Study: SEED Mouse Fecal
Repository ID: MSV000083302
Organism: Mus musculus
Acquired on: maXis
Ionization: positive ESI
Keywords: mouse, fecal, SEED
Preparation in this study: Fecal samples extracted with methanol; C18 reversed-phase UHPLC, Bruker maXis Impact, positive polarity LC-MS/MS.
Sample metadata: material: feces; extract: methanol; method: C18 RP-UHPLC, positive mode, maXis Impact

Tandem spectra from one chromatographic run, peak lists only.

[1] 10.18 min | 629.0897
90.9760 = 1 / 123.0403 = 3 / 137.0563 = 2 / 158.9623 = 1 / 177.0872 = 1 / 179.0665 = 1 / 179.1036 = 1 / 181.0824 = 3 / 193.0802 = 1 / 195.0961 = 2 / 197.0793 = 1 / 200.9491 = 1 / 207.0956 = 1 / 237.1090 = 2 / 239.0912 = 1 / 253.1385 = 1 / 255.1175 = 3 / 267.1171 = 2 / 295.1491 = 1 / 311.1414 = 1 / 313.1617 = 1 / 325.1613 = 1 / 329.1574 = 3 / 341.1552 = 1 / 345.1493 = 1 / 571.4986 = 2 / 627.3372 = 1 / 627.4045 = 4 / 627.5262 = 5 / 629.0884 = 100

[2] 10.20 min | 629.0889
123.0417 = 5 / 137.0566 = 3 / 158.9607 = 1 / 164.0773 = 1 / 177.0878 = 1 / 179.1037 = 1 / 181.0820 = 1 / 195.0982 = 2 / 197.0775 = 2 / 209.0760 = 1 / 221.1141 = 1 / 223.0947 = 1 / 226.9477 = 1 / 235.1296 = 1 / 237.1068 = 2 / 239.0904 = 1 / 251.0911 = 1 / 251.1225 = 1 / 253.1015 = 1 / 253.1398 = 1 / 255.1201 = 2 / 265.1028 = 1 / 311.1440 = 1 / 313.1633 = 2 / 325.1595 = 1 / 329.1538 = 2 / 341.1558 = 1 / 427.1880 = 1 / 569.4788 = 1 / 571.4993 = 2 / 627.4044 = 2 / 627.5295 = 6 / 629.0894 = 100

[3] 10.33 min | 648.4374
121.0623 = 2 / 123.0414 = 5 / 137.0567 = 3 / 153.0512 = 1 / 165.0501 = 1 / 175.0325 = 2 / 181.0849 = 2 / 193.0847 = 1 / 195.0985 = 2 / 197.0772 = 2 / 217.1017 = 1 / 221.1137 = 1 / 223.0931 = 1 / 235.1297 = 2 / 237.1060 = 2 / 251.1273 = 2 / 253.1016 = 2 / 253.1382 = 1 / 255.1187 = 3 / 267.1167 = 2 / 269.1313 = 1 / 271.1153 = 2 / 279.1227 = 1 / 283.1124 = 1 / 295.1518 = 2 / 309.1306 = 1 / 309.1660 = 1 / 329.1596 = 3 / 341.1518 = 2 / 343.1769 = 1 / 345.1563 = 1 / 365.1555 = 1 / 403.1957 = 1 / 631.4081 = 1 / 645.5305 = 4 / 648.4370 = 100

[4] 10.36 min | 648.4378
103.0122 = 1 / 123.0398 = 2 / 137.0597 = 1 / 138.0629 = 1 / 151.0738 = 1 / 175.0344 = 1 / 179.0666 = 1 / 179.1028 = 1 / 181.0824 = 1 / 193.0818 = 1 / 195.0978 = 1 / 197.0770 = 2 / 209.0767 = 1 / 211.0921 = 1 / 223.0947 = 1 / 226.9519 = 1 / 235.1300 = 1 / 237.1094 = 1 / 251.1277 = 1 / 253.1009 = 1 / 255.1184 = 2 / 265.1063 = 1 / 283.1164 = 1 / 311.1419 = 1 / 325.1665 = 1 / 329.1568 = 3 / 345.1475 = 1 / 387.1943 = 1 / 585.5194 = 1 / 645.4366 = 1 / 645.5276 = 1 / 646.5029 = 1 / 646.5424 = 1 / 648.4374 = 100

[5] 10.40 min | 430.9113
90.9760 = 56 / 121.0614 = 5 / 123.0408 = 26 / 137.0565 = 8 / 158.9628 = 100 / 165.0468 = 4 / 179.0680 = 6 / 179.1032 = 7 / 181.0847 = 11 / 184.8886 = 8 / 185.0739 = 5 / 195.0962 = 7 / 197.0773 = 12 / 207.1012 = 6 / 209.0754 = 10 / 211.0940 = 12 / 223.0971 = 9 / 223.1250 = 6 / 225.0728 = 7 / 226.9488 = 41 / 231.0636 = 5 / 235.1276 = 4 / 237.1080 = 9 / 251.0851 = 5 / 255.1151 = 8 / 283.1119 = 9 / 291.1574 = 6 / 293.1290 = 6 / 295.1147 = 9 / 297.1251 = 5 / 303.1158 = 6 / 373.2359 = 8 / 375.2518 = 4 / 429.2092 = 5 / 429.2504 = 10 / 429.3085 = 16

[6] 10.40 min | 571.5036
121.0607 = 3 / 123.0413 = 9 / 137.0560 = 6 / 158.9630 = 3 / 165.0526 = 3 / 177.0898 = 3 / 179.0684 = 3 / 181.0820 = 8 / 184.8881 = 3 / 193.0848 = 4 / 195.0974 = 5 / 197.0766 = 5 / 200.9521 = 4 / 207.1004 = 3 / 209.0782 = 5 / 211.0924 = 3 / 221.1162 = 5 / 223.0920 = 4 / 237.1063 = 7 / 249.1069 = 2 / 251.0880 = 2 / 253.1053 = 4 / 255.1173 = 6 / 267.1193 = 5 / 295.1483 = 5 / 297.1307 = 3 / 307.1477 = 3 / 309.1252 = 2 / 309.1635 = 3 / 311.1431 = 3 / 325.1586 = 3 / 327.1395 = 3 / 329.1539 = 6 / 569.3004 = 7 / 569.4841 = 14 / 571.5042 = 100

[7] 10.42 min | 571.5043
121.0630 = 3 / 123.0416 = 16 / 137.0567 = 10 / 158.9614 = 4 / 179.0664 = 7 / 181.0823 = 4 / 183.0651 = 3 / 193.0819 = 4 / 195.0991 = 5 / 197.0793 = 4 / 200.9500 = 6 / 207.0965 = 2 / 209.0770 = 3 / 211.0935 = 3 / 221.1119 = 3 / 223.0923 = 5 / 235.1248 = 3 / 237.1080 = 5 / 239.1239 = 3 / 251.1227 = 3 / 253.1025 = 4 / 253.1387 = 3 / 255.1194 = 4 / 263.1243 = 3 / 267.1161 = 5 / 269.1343 = 5 / 293.1355 = 3 / 307.1490 = 3 / 311.1457 = 5 / 313.1631 = 4 / 325.1596 = 4 / 327.1365 = 2 / 329.1554 = 3 / 569.2997 = 8 / 569.4885 = 16 / 571.5026 = 100

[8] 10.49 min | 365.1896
90.9760 = 100 / 123.0416 = 23 / 125.0201 = 9 / 137.0583 = 9 / 139.0709 = 8 / 158.9630 = 48 / 163.0738 = 14 / 165.0536 = 9 / 179.0655 = 21 / 181.0829 = 12 / 183.0638 = 9 / 184.8867 = 7 / 191.0633 = 8 / 193.0809 = 23 / 209.0802 = 21 / 221.1121 = 16 / 223.0944 = 8 / 226.9500 = 17 / 235.0935 = 7 / 235.1281 = 14 / 237.1072 = 30 / 249.1066 = 11 / 249.1821 = 7 / 251.1265 = 10 / 275.1585 = 8 / 277.1754 = 7 / 291.1571 = 7 / 295.1130 = 11 / 307.1121 = 8 / 307.1469 = 9 / 319.1442 = 7 / 347.1763 = 6 / 363.1727 = 27 / 363.2092 = 14 / 363.2440 = 14 / 365.1887 = 32

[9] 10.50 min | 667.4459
121.0609 = 2 / 123.0416 = 8 / 137.0570 = 4 / 158.9640 = 4 / 179.0658 = 4 / 181.0822 = 5 / 193.0849 = 5 / 195.0987 = 3 / 197.0756 = 5 / 207.0963 = 3 / 209.0763 = 2 / 226.9503 = 6 / 235.0945 = 2 / 235.1295 = 3 / 237.1066 = 4 / 251.1206 = 4 / 253.1024 = 2 / 253.1389 = 3 / 307.1508 = 2 / 309.1293 = 2 / 311.1447 = 3 / 313.1604 = 2 / 323.1478 = 3 / 329.1552 = 3 / 341.1554 = 2 / 369.1874 = 2 / 383.2053 = 2 / 648.1046 = 4 / 648.4338 = 4 / 648.7663 = 3 / 664.4670 = 2 / 665.3371 = 3 / 667.4490 = 100

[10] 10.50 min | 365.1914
90.9762 = 100 / 121.0634 = 13 / 123.0410 = 23 / 137.0586 = 11 / 158.9628 = 48 / 165.0498 = 6 / 177.0882 = 12 / 179.0667 = 7 / 179.1026 = 17 / 181.0861 = 15 / 183.0645 = 6 / 191.0685 = 9 / 193.0811 = 25 / 209.0761 = 22 / 221.1156 = 13 / 223.0914 = 14 / 226.9489 = 23 / 233.1153 = 8 / 235.0933 = 6 / 237.1067 = 19 / 249.1082 = 11 / 251.0841 = 6 / 251.1272 = 9 / 275.1628 = 9 / 277.1392 = 7 / 293.1371 = 10 / 295.1170 = 8 / 305.1372 = 12 / 305.1665 = 14 / 305.2456 = 6 / 307.1168 = 6 / 307.1507 = 18 / 309.1665 = 7 / 363.1733 = 27 / 363.2463 = 24 / 365.1912 = 50

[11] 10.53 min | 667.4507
90.9757 = 1 / 123.0402 = 3 / 137.0578 = 1 / 158.9608 = 1 / 179.0645 = 1 / 179.1015 = 1 / 181.0824 = 2 / 193.0824 = 2 / 195.0990 = 1 / 197.0779 = 2 / 200.9503 = 1 / 209.0773 = 1 / 221.1142 = 1 / 226.9496 = 3 / 237.1093 = 2 / 255.1199 = 2 / 283.1109 = 1 / 295.1479 = 1 / 309.1361 = 1 / 313.1584 = 1 / 323.1453 = 1 / 325.1593 = 1 / 329.1532 = 1 / 341.1579 = 1 / 351.1809 = 1 / 365.1866 = 1 / 648.4346 = 1 / 665.3339 = 1 / 665.4452 = 1 / 667.4494 = 100

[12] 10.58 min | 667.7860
123.0426 = 1 / 137.0573 = 2 / 158.9630 = 1 / 181.0829 = 1 / 195.0975 = 1 / 197.0770 = 1 / 209.0764 = 1 / 221.1145 = 1 / 226.9491 = 1 / 237.1083 = 1 / 239.0871 = 1 / 251.1226 = 1 / 253.0997 = 1 / 255.1190 = 1 / 267.1179 = 1 / 329.1563 = 1 / 665.3381 = 1 / 665.4236 = 1 / 667.7857 = 100

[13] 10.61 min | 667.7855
123.0412 = 1 / 137.0568 = 1 / 158.9626 = 1 / 181.0832 = 1 / 193.0812 = 1 / 195.0987 = 1 / 209.0758 = 1 / 226.9500 = 2 / 237.1095 = 1 / 253.1051 = 1 / 295.1469 = 1 / 323.1458 = 1 / 329.1600 = 1 / 667.7855 = 100

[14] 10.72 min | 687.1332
123.0419 = 3 / 137.0568 = 3 / 165.0521 = 1 / 179.0668 = 1 / 181.0824 = 2 / 195.1001 = 3 / 197.0759 = 2 / 209.0786 = 1 / 211.0911 = 1 / 223.0927 = 2 / 237.1100 = 2 / 239.0858 = 1 / 251.1221 = 1 / 253.1034 = 1 / 253.1391 = 1 / 255.1182 = 3 / 295.1525 = 1 / 311.1492 = 1 / 325.1635 = 1 / 329.1557 = 4 / 367.2082 = 1 / 381.1861 = 1 / 385.1800 = 1 / 387.1975 = 1 / 667.4490 = 3 / 667.7870 = 2 / 668.4509 = 1 / 670.9332 = 1 / 671.1911 = 2 / 671.4414 = 1 / 671.6937 = 1 / 684.5583 = 1 / 685.3629 = 2 / 685.4349 = 5 / 685.5720 = 5 / 687.1341 = 100

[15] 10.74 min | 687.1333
123.0404 = 3 / 137.0572 = 2 / 139.0715 = 1 / 179.0679 = 1 / 181.0821 = 1 / 183.0620 = 1 / 193.0812 = 1 / 195.0969 = 1 / 209.0762 = 1 / 221.1145 = 1 / 223.0940 = 1 / 226.9493 = 1 / 235.1311 = 1 / 253.1033 = 1 / 255.1189 = 2 / 267.1203 = 1 / 311.1463 = 1 / 313.1587 = 1 / 325.1620 = 1 / 329.1582 = 2 / 381.1897 = 1 / 385.1780 = 1 / 627.5433 = 1 / 667.4498 = 1 / 667.7834 = 1 / 670.9398 = 1 / 671.1824 = 1 / 685.3384 = 2 / 685.4338 = 4 / 685.5715 = 3 / 687.1328 = 100

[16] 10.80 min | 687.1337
123.0407 = 1 / 137.0570 = 1 / 179.0650 = 1 / 181.0834 = 1 / 195.0985 = 1 / 197.0768 = 1 / 209.0769 = 1 / 237.1086 = 1 / 251.1266 = 1 / 253.1053 = 1 / 329.1574 = 1 / 627.5610 = 1 / 684.6190 = 1 / 685.3564 = 1 / 685.4332 = 3 / 685.5770 = 1 / 687.1335 = 100

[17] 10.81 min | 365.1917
90.9767 = 100 / 121.0640 = 7 / 123.0403 = 17 / 158.9615 = 52 / 165.0510 = 9 / 177.0892 = 12 / 179.0669 = 14 / 181.0816 = 13 / 183.0619 = 11 / 191.0709 = 9 / 193.0833 = 26 / 195.0990 = 13 / 209.0774 = 20 / 221.1156 = 9 / 223.0914 = 12 / 226.9515 = 22 / 237.1087 = 18 / 249.1094 = 7 / 251.1194 = 9 / 253.1026 = 7 / 253.1383 = 7 / 275.1628 = 12 / 277.1408 = 9 / 277.1770 = 11 / 289.1431 = 7 / 291.1554 = 9 / 295.1174 = 14 / 305.1366 = 7 / 305.2131 = 11 / 307.1516 = 13 / 307.1863 = 8 / 333.1275 = 7 / 363.1748 = 22 / 363.2100 = 18 / 363.2547 = 9 / 365.1949 = 34

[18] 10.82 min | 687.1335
123.0415 = 1 / 137.0554 = 1 / 181.0838 = 1 / 195.0995 = 1 / 197.0768 = 1 / 209.0783 = 1 / 237.1087 = 1 / 255.1196 = 1 / 329.1562 = 1 / 627.5666 = 1 / 685.3677 = 1 / 685.4351 = 2 / 685.5744 = 1 / 685.6125 = 1 / 687.1335 = 100

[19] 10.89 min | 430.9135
90.9769 = 89 / 123.0405 = 40 / 137.0560 = 7 / 158.9634 = 100 / 165.0484 = 12 / 179.1042 = 8 / 181.0828 = 14 / 183.0639 = 12 / 184.8874 = 10 / 191.0659 = 8 / 193.0864 = 8 / 195.0965 = 7 / 197.0783 = 11 / 205.0799 = 8 / 207.0975 = 7 / 209.0778 = 22 / 211.0924 = 8 / 221.1170 = 8 / 223.0918 = 8 / 225.0733 = 6 / 226.9496 = 30 / 237.1075 = 13 / 255.1199 = 12 / 293.1300 = 6 / 295.1164 = 6 / 295.1428 = 7 / 311.2954 = 7 / 313.1671 = 6 / 319.1815 = 7 / 365.1949 = 7 / 375.2125 = 8 / 375.2443 = 6 / 415.2842 = 7 / 429.2211 = 7 / 429.2901 = 18 / 429.3278 = 12

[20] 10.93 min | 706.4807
90.9761 = 1 / 103.0122 = 1 / 123.0418 = 4 / 137.0577 = 2 / 158.9651 = 2 / 179.0659 = 1 / 181.0829 = 1 / 195.0974 = 2 / 197.0764 = 2 / 200.9523 = 1 / 209.0777 = 1 / 226.9516 = 3 / 251.1263 = 1 / 255.1219 = 2 / 293.1692 = 1 / 295.1527 = 2 / 311.1461 = 1 / 329.1566 = 3 / 341.1547 = 1 / 345.1573 = 1 / 365.1558 = 1 / 385.1804 = 1 / 387.2017 = 1 / 401.1717 = 1 / 686.8002 = 4 / 687.1334 = 4 / 687.4764 = 1 / 703.3907 = 1 / 703.4478 = 1 / 703.5926 = 1 / 704.4352 = 1 / 706.4807 = 100

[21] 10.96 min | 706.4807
123.0418 = 2 / 137.0574 = 1 / 158.9628 = 1 / 181.0826 = 1 / 183.0595 = 1 / 193.0820 = 1 / 195.0988 = 1 / 197.0797 = 1 / 200.9509 = 1 / 209.0789 = 1 / 211.0933 = 1 / 223.0914 = 1 / 226.9505 = 3 / 237.1084 = 1 / 251.1236 = 1 / 255.1212 = 1 / 267.1214 = 1 / 269.1323 = 1 / 279.1197 = 1 / 311.1420 = 1 / 329.1551 = 2 / 385.1822 = 1 / 387.1988 = 1 / 399.1952 = 1 / 403.1866 = 1 / 467.2981 = 1 / 686.7959 = 1 / 687.1358 = 1 / 687.4658 = 1 / 703.3779 = 1 / 703.9615 = 1 / 706.4813 = 100

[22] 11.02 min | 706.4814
137.0561 = 1 / 226.9504 = 1 / 329.1565 = 1 / 703.4676 = 1 / 706.4809 = 100

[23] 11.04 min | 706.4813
123.0423 = 1 / 137.0569 = 1 / 158.9636 = 1 / 197.0782 = 1 / 226.9505 = 2 / 237.1092 = 1 / 255.1217 = 1 / 329.1584 = 1 / 706.4811 = 100

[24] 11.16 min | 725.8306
123.0417 = 3 / 137.0573 = 4 / 164.0803 = 1 / 181.0830 = 2 / 193.0839 = 2 / 195.0984 = 2 / 197.0789 = 2 / 237.1085 = 3 / 255.1202 = 2 / 325.1566 = 1 / 329.1556 = 2 / 369.1910 = 2 / 385.1836 = 2 / 409.2209 = 1 / 685.4326 = 16 / 686.4383 = 7 / 687.4387 = 2 / 706.1469 = 8 / 706.4824 = 7 / 706.8141 = 2 / 711.4704 = 1 / 714.1986 = 2 / 722.2307 = 2 / 722.7263 = 2 / 723.3353 = 2 / 723.4572 = 1 / 725.8289 = 100

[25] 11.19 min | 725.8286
123.0410 = 2 / 137.0551 = 1 / 181.0819 = 1 / 197.0787 = 1 / 209.0794 = 1 / 211.0930 = 1 / 237.1113 = 1 / 255.1179 = 1 / 295.1509 = 1 / 329.1538 = 1 / 367.1730 = 1 / 369.1877 = 1 / 685.4343 = 7 / 686.4387 = 3 / 706.1484 = 2 / 706.4796 = 2 / 706.8133 = 1 / 707.1536 = 1 / 714.2070 = 1 / 714.4543 = 1 / 719.5810 = 1 / 722.4973 = 1 / 723.3359 = 1 / 723.3855 = 1 / 723.4711 = 1 / 723.5665 = 1 / 725.8285 = 100

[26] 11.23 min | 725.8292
123.0412 = 1 / 137.0564 = 1 / 181.0843 = 1 / 193.0829 = 1 / 195.0993 = 1 / 197.0781 = 1 / 209.0797 = 1 / 226.9521 = 1 / 237.1092 = 1 / 253.1045 = 1 / 295.1483 = 1 / 311.1430 = 1 / 329.1619 = 1 / 369.1901 = 1 / 685.4382 = 5 / 686.4357 = 2 / 723.5970 = 1 / 725.8291 = 100

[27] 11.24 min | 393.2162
90.9778 = 25 / 121.0613 = 23 / 123.0401 = 51 / 158.9645 = 40 / 165.0890 = 35 / 177.0878 = 45 / 179.0666 = 40 / 179.1050 = 32 / 191.0274 = 26 / 191.0708 = 23 / 193.0820 = 77 / 197.0779 = 46 / 207.0952 = 27 / 209.0762 = 79 / 221.1144 = 47 / 223.0926 = 45 / 235.1299 = 33 / 237.1095 = 74 / 251.1258 = 32 / 263.1587 = 21 / 265.1033 = 59 / 267.1220 = 27 / 277.1403 = 34 / 279.1561 = 41 / 289.1397 = 21 / 307.1537 = 35 / 333.1695 = 54 / 333.2061 = 26 / 335.1450 = 29 / 335.1877 = 55 / 337.1592 = 22 / 373.2353 = 30 / 391.1737 = 53 / 391.2061 = 100 / 391.2454 = 83 / 391.3168 = 24

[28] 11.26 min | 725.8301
123.0424 = 1 / 137.0570 = 1 / 181.0816 = 1 / 209.0788 = 1 / 237.1096 = 1 / 685.4343 = 4 / 686.4391 = 2 / 723.4630 = 1 / 725.8287 = 100

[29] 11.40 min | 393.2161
123.0420 = 56 / 163.0742 = 26 / 179.0678 = 20 / 191.0263 = 31 / 191.0682 = 30 / 193.0836 = 38 / 209.0770 = 98 / 217.1170 = 18 / 221.1173 = 28 / 223.0922 = 63 / 225.0765 = 19 / 226.9462 = 19 / 235.1304 = 30 / 237.1124 = 23 / 251.0899 = 29 / 265.1047 = 18 / 267.1193 = 24 / 277.1436 = 29 / 277.1775 = 40 / 279.1536 = 40 / 291.1514 = 20 / 307.1158 = 20 / 307.1525 = 19 / 319.1939 = 21 / 319.2241 = 18 / 323.1487 = 29 / 329.1562 = 21 / 333.1256 = 19 / 333.1649 = 69 / 333.2000 = 42 / 335.1482 = 22 / 335.1799 = 53 / 335.2187 = 22 / 391.2007 = 100 / 391.2435 = 88 / 391.3182 = 25

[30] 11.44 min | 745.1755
123.0415 = 3 / 137.0570 = 1 / 179.0663 = 1 / 181.0824 = 2 / 195.0987 = 1 / 197.0774 = 2 / 209.0765 = 1 / 211.0937 = 1 / 223.0954 = 1 / 226.9509 = 1 / 235.1268 = 1 / 237.1124 = 1 / 253.1057 = 1 / 255.1204 = 2 / 311.1489 = 1 / 329.1552 = 2 / 369.1916 = 1 / 381.1847 = 1 / 385.1853 = 2 / 387.1960 = 1 / 725.4985 = 4 / 725.8282 = 3 / 726.1652 = 2 / 734.3401 = 1 / 741.6732 = 2 / 743.3984 = 1 / 743.4839 = 2 / 743.6044 = 1 / 745.1761 = 100
